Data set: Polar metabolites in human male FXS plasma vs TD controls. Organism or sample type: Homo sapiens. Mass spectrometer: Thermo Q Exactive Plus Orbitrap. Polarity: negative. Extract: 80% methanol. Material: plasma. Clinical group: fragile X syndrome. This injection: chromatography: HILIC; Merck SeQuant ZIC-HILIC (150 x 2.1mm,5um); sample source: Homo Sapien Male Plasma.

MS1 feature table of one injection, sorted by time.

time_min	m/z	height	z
2.14	185.082	3.5e5	-
2.14	385.169	3.3e5	-
2.14	89.013	3.2e5	-
2.14	156.056	3.1e5	-
2.14	431.317	3.0e5	1
2.14	201.078	2.9e5	-
2.14	174.066	2.5e5	-
2.14	203.093	2.4e5	-
2.14	191.057	2.4e5	-
2.14	147.030	2.0e5	-
2.14	108.032	2.0e5	-
2.14	148.062	2.0e5	-
2.14	158.035	1.8e5	-
2.14	227.104	1.7e5	-
2.14	149.035	1.7e5	-
2.14	329.234	1.6e5	-
2.14	241.084	1.5e5	-
2.14	222.113	1.2e5	-
2.14	240.089	1.2e5	-
2.14	253.084	1.2e5	-
2.14	339.254	1.1e5	-
2.14	266.116	9.3e4	-
2.15	606.342	7.6e5	1
2.15	628.326	7.5e5	1
2.15	457.236	6.1e5	1
2.15	461.268	5.2e5	1
2.15	630.341	2.6e5	1
2.15	481.236	2.5e5	1
2.15	499.292	2.0e5	-
2.15	542.326	2.0e5	1
2.15	474.263	1.9e5	-
2.15	597.305	1.8e5	-
2.15	455.220	1.8e5	-
2.15	385.239	1.7e5	1
2.15	566.346	1.5e5	-
2.15	436.283	1.4e5	-
2.15	497.275	1.3e5	-
2.15	503.300	1.1e5	-
2.15	494.266	1.1e5	-
2.15	337.239	7.9e4	-
2.15	540.310	7.4e4	-
2.17	463.284	6.7e5	-
2.17	605.330	5.9e5	-
2.17	522.357	4.8e5	-
2.17	570.342	4.5e5	1
2.17	161.082	4.2e5	-
2.17	134.071	4.1e5	-
2.17	152.045	3.9e5	-
2.17	167.107	3.4e5	-
2.17	191.093	3.2e5	-
2.17	520.341	3.0e5	1
2.17	188.057	2.7e5	-
2.17	568.362	2.6e5	-
2.17	176.057	2.3e5	-
2.17	492.310	2.3e5	1
2.17	111.008	2.2e5	-
2.17	229.084	2.2e5	-
2.17	142.040	2.2e5	-
2.17	423.252	2.0e5	1
2.17	488.278	1.8e5	-
2.17	116.034	1.5e5	-
2.17	202.090	1.4e5	-
2.17	257.115	1.1e5	-
2.17	278.116	1.1e5	-
2.17	242.068	9.7e4	-
2.17	578.310	3.4e5	1
2.17	483.252	1.6e5	1
2.19	152.995	7.7e5	-
2.19	78.958	7.2e5	-
2.19	468.249	6.2e5	1
2.19	602.311	4.7e5	1
2.19	180.019	2.9e5	-
2.19	226.067	1.1e5	-
2.19	445.296	1.0e5	-
2.19	225.561	9.7e4	-
2.19	482.316	7.2e4	-
2.19	227.128	6.7e4	-
2.20	540.331	8.1e5	1
2.20	464.277	7.3e5	1
2.20	518.325	7.0e5	1
2.20	311.223	4.6e5	1
2.20	504.310	3.6e5	1
2.20	555.342	3.4e5	-
2.20	550.315	2.8e5	-
2.20	564.331	2.4e5	-
2.20	506.326	1.8e5	-
2.20	587.307	1.5e5	-
2.20	579.340	1.3e5	-
2.20	492.250	1.2e5	-
2.20	568.327	1.1e5	-
2.20	538.316	9.4e4	-
2.20	393.242	9.2e4	-
2.20	273.135	8.5e4	-
2.20	387.254	8.3e4	-
2.20	449.131	7.1e4	-
2.21	155.107	5.0e5	-
2.21	419.257	2.3e5	-
2.21	125.000	1.5e5	-
2.21	152.001	1.2e5	-
2.21	204.981	1.2e5	-
2.21	241.072	9.5e4	-
2.21	248.582	8.3e4	-
2.22	221.972	7.6e5	1
2.22	569.365	9.4e4	-
2.22	682.340	9.2e4	-
2.22	537.331	9.1e4	-
2.22	526.315	7.6e4	-
2.22	530.301	7.1e4	-
2.22	421.237	7.0e4	-
2.24	188.006	5.7e5	-
2.24	79.956	4.4e5	-
2.24	542.309	2.9e5	1
2.24	395.220	1.7e5	1
2.24	229.108	1.6e5	-
2.24	79.955	1.5e5	-
2.24	904.570	1.5e5	-
2.24	99.044	1.0e5	-
2.24	343.131	8.9e4	-
2.24	223.133	6.8e4	-
2.24	407.220	5.7e5	1
2.24	431.219	2.1e5	1
2.24	465.250	1.6e5	1
2.24	542.345	1.3e5	1
2.24	269.116	9.8e4	-
2.24	247.073	9.1e4	-
2.26	242.176	4.2e5	-
2.26	375.183	1.3e5	-
2.26	288.620	1.0e5	-
2.26	301.144	8.8e4	-
2.26	466.294	7.2e4	-
2.26	343.150	7.2e4	-
2.27	381.205	3.4e5	1
2.27	333.207	7.3e4	-
2.27	230.012	7.3e4	-
2.29	291.125	8.0e5	2
2.29	221.104	5.4e5	-
2.29	309.207	1.9e5	-
2.29	185.111	1.1e5	-
2.29	335.223	8.3e4	-
2.29	583.257	4.7e5	1
2.29	329.176	1.8e5	1
2.29	336.160	7.7e4	-
2.31	528.295	7.0e5	1
2.31	391.226	2.2e5	1
2.31	190.050	2.2e5	-
2.31	263.129	1.9e5	-
2.31	215.001	1.4e5	-
2.31	155.035	1.2e5	-
2.31	82.945	1.2e5	-
2.31	199.073	1.1e5	-
2.31	453.263	1.1e5	-
2.31	238.084	7.1e4	-
2.31	488.193	1.2e5	1
2.31	242.013	8.2e4	-
2.31	519.370	7.6e4	1
2.33	129.091	7.0e5	-
2.33	141.091	4.8e5	-
2.33	262.620	4.1e5	-
2.33	159.102	2.0e5	-
2.33	415.140	1.5e5	-
2.33	154.099	1.1e5	-
2.33	213.085	1.0e5	-
2.34	415.225	9.9e4	-
2.34	437.290	7.0e4	-
2.36	207.012	3.0e5	-
2.36	389.270	2.8e5	1
2.36	285.207	1.6e5	-
2.36	156.066	1.3e5	-
2.36	269.151	2.1e5	-
2.36	669.277	1.2e5	-
2.36	263.122	1.1e5	-
2.36	451.247	6.6e4	-
2.38	234.109	1.8e5	-
2.38	79.956	1.7e5	-
2.38	243.033	1.6e5	-
2.38	174.022	1.5e5	-
2.38	119.034	1.1e5	-
2.38	334.135	8.4e4	-
2.38	515.287	7.2e4	-
2.38	241.108	6.9e4	-
2.38	528.264	2.3e5	1
2.38	331.192	1.9e5	1
2.38	283.192	1.4e5	-
2.38	447.130	1.1e5	-
2.38	277.129	9.8e4	-
2.38	611.380	7.8e4	1
2.40	138.055	8.1e5	-
2.40	462.177	6.9e5	1
2.40	425.231	6.5e5	1
2.40	94.003	4.8e5	-
2.40	76.003	4.3e5	-
2.40	471.243	2.6e5	1
2.40	239.997	2.5e5	-
2.40	215.092	2.2e5	-
2.40	98.035	2.2e5	-
2.40	195.066	2.1e5	-
2.40	151.061	2.1e5	-
2.40	169.051	2.0e5	-
2.40	108.044	1.8e5	-
2.40	177.041	1.8e5	-
